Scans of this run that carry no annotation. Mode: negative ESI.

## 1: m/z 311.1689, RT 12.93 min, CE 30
strong (>30%): 311.1692
medium (5-30%): 134.0459
weak (<5%): 96.9027 179.0193 183.0115 197.0275 197.1174 199.1341 211.1329 293.2127

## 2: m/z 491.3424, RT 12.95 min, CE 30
strong (>30%): 433.2637
medium (5-30%): 434.2658

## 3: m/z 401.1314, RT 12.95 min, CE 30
strong (>30%): 269.0341
medium (5-30%): 251.0229 270.0351
weak (<5%): 287.0441

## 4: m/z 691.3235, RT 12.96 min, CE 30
strong (>30%): 78.9574 152.9946 171.0054
medium (5-30%): 309.2803 463.2828
weak (<5%): 227.0329

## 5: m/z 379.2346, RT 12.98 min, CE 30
strong (>30%): 333.2291
medium (5-30%): 275.1510 334.2308

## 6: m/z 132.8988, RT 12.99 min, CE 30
strong (>30%): 115.9192 132.8988
medium (5-30%): 90.0082 116.9191
weak (<5%): 107.0347 115.0021

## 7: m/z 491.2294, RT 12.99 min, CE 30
strong (>30%): 433.2636
medium (5-30%): 434.2651

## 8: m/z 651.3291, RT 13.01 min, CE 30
strong (>30%): 78.9574 171.0054 423.2895
medium (5-30%): 152.9944
weak (<5%): 96.9679

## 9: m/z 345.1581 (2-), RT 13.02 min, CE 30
strong (>30%): 152.9947 309.2807
medium (5-30%): 78.9572 115.9190 162.0004 184.0425 227.0320 310.2842

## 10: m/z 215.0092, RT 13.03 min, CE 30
strong (>30%): 215.0093
weak (<5%): 59.0121

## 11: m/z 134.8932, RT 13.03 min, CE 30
strong (>30%): 134.8934
weak (<5%): 92.0239 99.9243

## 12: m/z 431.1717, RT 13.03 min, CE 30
strong (>30%): 127.0499 145.0610 152.9948 177.9024 178.9103
medium (5-30%): 115.9194 194.9048 225.8307 258.2722 413.1849

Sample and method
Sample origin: Mus musculus
Mass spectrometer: Thermo Q Exactive Orbitrap
This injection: material: kidney; strain: C57BL/6; treatment: unilateral ischemia-reperfusion (UIR); time: day 21 after surgery; method: negative mode
Title: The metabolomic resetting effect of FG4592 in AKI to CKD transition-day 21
